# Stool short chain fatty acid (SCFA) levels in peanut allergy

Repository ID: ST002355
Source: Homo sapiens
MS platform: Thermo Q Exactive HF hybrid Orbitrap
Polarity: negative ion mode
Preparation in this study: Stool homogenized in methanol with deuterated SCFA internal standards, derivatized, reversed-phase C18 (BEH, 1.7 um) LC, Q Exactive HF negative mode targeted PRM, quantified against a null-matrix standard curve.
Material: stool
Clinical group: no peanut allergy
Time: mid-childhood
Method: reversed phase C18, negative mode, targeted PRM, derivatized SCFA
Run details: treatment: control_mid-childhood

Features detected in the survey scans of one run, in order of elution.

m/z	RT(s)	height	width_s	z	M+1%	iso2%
415.8673	266	1.3e4	35	-	-	-
174.9980	266	1.1e4	2	-	-	-
168.9054	266	7.5e3	2	-	-	-
259.9197	266	6.0e3	7	-	-	-
453.8564	266	5.7e3	3	-	-	-
231.9557	266	5.4e3	2	-	-	-
235.8620	266	2.2e4	5	-	-	-
174.0016	266	1.1e4	64	-	-	-
235.9927	266	9.9e3	2	-	-	-
278.9715	266	7.7e3	3	-	-	-
301.8785	266	5.8e3	2	-	-	-
174.9143	266	2.5e4	5	-	-	-
219.9312	266	1.8e4	47	-	-	-
166.0134	266	1.0e4	6	-	-	-
211.9144	266	8.7e3	6	-	-	-
223.0917	266	7.6e3	3	-	-	-
163.8968	266	5.9e3	3	-	-	-
230.7664	266	7.4e3	17	-	-	-
351.9173	266	6.1e3	2	-	-	-
180.9291	267	1.3e4	5	-	-	-
155.0307	267	1.0e4	36	-	-	-
342.9482	267	7.8e3	11	-	-	-
237.8977	267	5.7e3	1	-	-	-
189.8886	267	6.6e3	3	-	-	-
363.8765	267	6.1e3	1	-	-	-
284.9547	267	5.8e3	4	-	-	-
314.8744	267	5.5e3	2	-	-	-
396.8826	267	9.3e3	56	-	-	-
292.8707	267	7.9e3	7	-	-	-
394.8425	267	5.3e3	2	-	-	-
235.8638	267	1.1e4	3	-	-	-
180.9307	267	7.1e3	3	-	-	-
255.9222	268	8.2e3	6	-	-	-
488.8478	268	4.9e3	1	-	-	-
301.9347	268	2.3e4	40	-	-	-
230.9000	268	7.1e3	3	-	-	-
320.9041	268	1.7e4	66	-	-	-
353.8571	268	8.7e3	5	-	-	-
323.9388	268	7.5e3	26	-	-	-
278.9715	268	7.1e3	13	-	-	-
189.0165	268	5.4e3	3	-	-	-
249.0304	268	5.2e3	3	-	-	-
295.1052	269	9.4e3	4	-	-	-
222.8859	269	8.2e3	81	-	-	-
271.9248	269	7.8e3	3	-	-	-
387.8767	269	7.4e3	3	-	-	-
167.8361	269	7.3e3	6	-	-	-
198.0791	269	6.6e3	5	-	-	-
210.9835	269	1.5e4	92	-	-	-
232.7640	269	9.2e3	12	-	-	-
366.9313	269	8.4e3	3	-	-	-
295.9058	269	7.8e3	34	-	-	-
164.0347	269	5.7e3	2	-	-	-
240.9030	269	5.6e3	2	-	-	-
210.9294	269	4.9e3	2	-	-	-
286.9703	269	2.6e4	69	-	-	-
181.9170	269	1.3e4	95	-	-	-
341.9062	269	8.8e3	29	-	-	-
169.0501	269	8.4e3	10	-	-	-
271.9023	269	8.2e3	5	-	-	-
336.8913	269	7.7e3	3	-	-	-
194.9328	269	7.4e3	4	-	-	-
287.9192	269	6.8e3	12	-	-	-
226.8978	269	6.6e3	4	-	-	-
305.8611	269	6.0e3	9	-	-	-
201.8948	269	5.2e3	2	-	-	-
199.0585	269	1.0e4	32	-	-	-
182.9455	269	8.1e3	24	-	-	-
266.8732	269	7.4e3	6	-	-	-
184.8968	269	6.2e3	2	-	-	-
305.9181	270	2.0e4	82	-	-	-
178.9937	270	9.2e3	33	-	-	-
157.8623	270	9.0e3	12	-	-	-
288.9150	270	6.1e3	5	-	-	-
434.8746	270	5.8e3	3	-	-	-
354.8962	270	9.4e3	10	-	-	-
158.0145	270	8.8e3	36	-	-	-
218.9634	270	6.5e3	4	-	-	-
154.9229	270	6.2e3	3	-	-	-
224.8830	270	6.2e3	3	-	-	-
225.0077	271	8.2e3	3	-	-	-
319.8896	271	6.7e3	2	-	-	-
289.0243	271	1.3e4	3	-	-	-
166.0139	271	1.1e4	7	-	-	-
186.8877	271	6.5e3	7	-	-	-
242.8876	271	4.9e3	2	-	-	-
250.9160	271	6.1e3	2	-	-	-
360.9749	271	9.3e3	39	-	-	-
185.0427	271	7.3e3	11	-	-	-
188.9488	271	7.1e3	10	-	-	-
226.9000	271	7.0e3	5	-	-	-
332.8974	271	5.6e3	4	-	-	-
160.9148	271	5.6e3	6	-	-	-
168.9233	271	5.5e3	2	-	-	-
220.9129	272	6.2e3	3	-	-	-
186.9336	272	6.6e3	2	-	-	-
200.9403	272	6.4e3	5	-	-	-
278.8537	272	5.7e3	2	-	-	-
233.0433	272	4.7e3	2	-	-	-
199.8993	272	2.0e4	6	-	-	-
216.9666	272	1.3e4	33	-	-	-
172.8674	272	1.0e4	44	-	-	-
199.0021	272	7.6e3	6	-	-	-
192.8901	272	6.8e3	7	-	-	-
438.8747	272	6.6e3	5	-	-	-
362.9417	272	6.3e3	5	-	-	-
384.8631	272	6.0e3	5	-	-	-
230.9001	272	5.0e3	2	-	-	-
231.8714	273	6.5e3	3	-	-	-
240.9031	273	6.4e3	4	-	-	-
401.8833	273	5.9e3	2	-	-	-
283.9546	273	5.9e3	7	-	-	-
437.9101	273	5.7e3	3	-	-	-
155.0343	273	5.5e3	3	-	-	-
201.8948	273	5.0e3	3	-	-	-
184.9183	273	1.5e4	70	-	-	-
160.8414	273	1.3e4	41	-	-	-
180.8124	273	8.4e3	10	-	-	-
235.8636	273	1.7e4	5	-	-	-
354.9579	274	1.3e4	34	-	-	-
189.0529	274	9.9e3	49	-	-	-
344.9797	274	6.5e3	4	-	-	-
209.9291	274	5.2e3	3	-	-	-
366.9314	274	6.3e3	3	-	-	-
264.8727	274	6.2e3	3	-	-	-
347.9426	274	5.0e3	3	-	-	-
293.0616	274	1.6e4	5	-	-	-
214.9703	274	6.4e3	7	-	-	-
277.9371	274	6.2e3	5	-	-	-
216.9371	274	5.2e3	4	-	-	-
211.9143	275	5.9e3	10	-	-	-
189.0165	275	5.2e3	4	-	-	-
353.8574	275	1.1e4	6	-	-	-
166.0136	275	1.0e4	1	-	-	-
282.8802	275	7.9e3	29	-	-	-
154.8978	276	1.2e4	74	-	-	-
208.9533	276	6.3e3	3	-	-	-
249.9051	276	6.3e3	2	-	-	-
199.0973	276	6.1e3	2	-	-	-
287.9191	276	5.8e3	1	-	-	-
328.8954	276	1.9e4	59	-	-	-
171.9405	276	8.8e3	23	-	-	-
190.9042	276	8.0e3	9	-	-	-
180.9307	276	6.6e3	4	-	-	-
231.8538	276	5.8e3	3	-	-	-
168.9055	276	8.3e3	13	-	-	-
196.9467	276	1.1e4	22	-	-	-
355.8559	276	1.0e4	42	-	-	-
310.1162	276	8.8e3	3	-	-	-
207.0510	276	7.5e3	16	-	-	-
184.8954	276	6.2e3	4	-	-	-
456.8797	276	5.8e3	4	-	-	-
278.8536	276	5.4e3	11	-	-	-
274.9607	276	5.1e3	2	-	-	-
265.1219	277	1.7e4	4	-	-	-
224.9135	277	1.5e4	32	-	-	-
223.9181	277	8.3e3	12	-	-	-
168.9196	277	7.5e3	10	-	-	-
191.1074	277	7.4e3	15	-	-	-
154.9458	277	6.6e3	9	-	-	-
189.8886	277	6.0e3	1	-	-	-
250.8843	277	5.4e3	6	-	-	-
162.8384	277	1.2e4	38	-	-	-
182.9881	277	6.6e3	6	-	-	-
186.9335	277	6.4e3	6	-	-	-
213.8875	277	6.2e3	2	-	-	-
192.9707	277	5.3e3	2	-	-	-
199.8992	277	2.2e4	1	-	-	-
160.9147	277	6.4e3	2	-	-	-
154.9229	277	5.3e3	2	-	-	-
195.9250	277	5.2e3	2	-	-	-
207.9759	277	5.0e3	2	-	-	-
210.9369	277	8.8e3	39	-	-	-
365.9026	277	8.3e3	1	-	-	-
483.8550	277	7.7e3	5	-	-	-
441.8935	277	6.6e3	7	-	-	-
310.8581	277	6.5e3	4	-	-	-
249.0305	277	6.4e3	4	-	-	-
218.9633	277	5.4e3	4	-	-	-
353.8573	278	9.8e3	17	-	-	-
264.9289	278	7.6e3	5	-	-	-
318.9527	278	5.2e3	1	-	-	-
320.8715	278	6.0e3	2	-	-	-
264.8727	278	5.8e3	3	-	-	-
150.9337	278	5.4e3	6	-	-	-
196.9435	278	4.9e3	6	-	-	-
267.9091	278	8.3e3	10	-	-	-
174.8867	278	7.4e3	3	-	-	-
338.8596	278	6.4e3	3	-	-	-
199.0973	278	5.2e3	6	-	-	-
437.9101	278	4.8e3	3	-	-	-
242.8750	278	7.1e3	8	-	-	-
234.7615	278	6.7e3	3	-	-	-
277.9371	278	5.6e3	4	-	-	-
166.9073	279	2.0e4	84	-	-	-
234.9343	279	1.2e4	40	-	-	-
366.9312	279	7.6e3	6	-	-	-
356.9414	279	6.5e3	4	-	-	-
165.9300	279	6.1e3	4	-	-	-
162.9329	279	5.4e3	3	-	-	-
